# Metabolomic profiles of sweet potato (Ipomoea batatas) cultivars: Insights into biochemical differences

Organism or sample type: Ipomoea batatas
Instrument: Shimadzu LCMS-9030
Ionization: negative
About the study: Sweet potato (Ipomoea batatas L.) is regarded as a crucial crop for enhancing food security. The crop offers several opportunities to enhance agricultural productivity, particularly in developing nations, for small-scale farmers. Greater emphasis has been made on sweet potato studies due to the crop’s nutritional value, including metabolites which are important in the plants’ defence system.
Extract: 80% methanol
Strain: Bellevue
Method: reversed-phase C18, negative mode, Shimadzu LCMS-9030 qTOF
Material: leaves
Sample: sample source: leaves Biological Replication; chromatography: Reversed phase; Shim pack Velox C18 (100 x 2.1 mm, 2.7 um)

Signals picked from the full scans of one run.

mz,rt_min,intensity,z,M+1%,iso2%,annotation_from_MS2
935.2481,3.63,8.4e3,1,50,-,
925.2291,3.63,4.7e3,1,45,36,
383.0989,3.63,4.2e3,1,29,-,
379.1615,3.64,5.4e3,-,-,-,
979.2714,3.64,1.2e4,-,-,-,
967.2491,3.64,1.1e4,1,42,-,
387.1667,3.65,2.3e4,1,22,-,
556.1342,3.65,5.3e3,2,59,-,
341.0905,3.66,6.0e3,-,-,-,
804.1894,3.66,4.2e3,1,36,-,
771.2012,3.67,6.1e4,1,37,12,
911.1915,3.67,5.8e3,1,46,23,
803.1862,3.67,9.6e3,-,-,-,
367.1040,3.68,3.9e4,1,19,-,
979.2468,3.68,1.1e4,-,-,-,
303.0909,3.68,6.3e3,1,16,-,
735.2162,3.69,4.9e3,1,47,16,
980.2443,3.69,4.6e3,-,-,-,
993.2547,3.70,2.4e4,1,50,20,C44H49O26-
161.0817,3.70,6.8e3,1,10,-,
873.2331,3.71,2.3e4,1,43,14,
625.1427,3.71,3.5e5,1,32,8,
595.0778,3.72,9.2e3,1,32,14,C25H23O15S-
661.1194,3.72,6.8e3,1,31,-,
963.2447,3.72,6.5e3,1,51,-,
337.0934,3.73,8.1e3,-,-,-,
711.1433,3.73,1.5e4,1,33,14,C30H31O20-
626.3123,3.73,5.4e3,-,-,-,
563.1420,3.74,5.4e3,2,54,-,
667.1531,3.74,4.5e3,1,38,16,
820.1914,3.74,5.4e3,-,-,-,
547.1328,3.74,5.1e3,2,35,-,
980.2638,3.74,5.0e3,-,-,-,
395.1928,3.74,4.9e3,-,-,-,
625.0338,3.74,4.4e3,-,-,-,
635.1632,3.74,5.0e3,1,34,-,
981.2546,3.75,8.0e3,1,47,25,
625.2965,3.75,5.8e3,-,-,-,
383.1386,3.75,4.8e3,1,22,-,
515.2814,3.75,4.9e3,-,-,-,
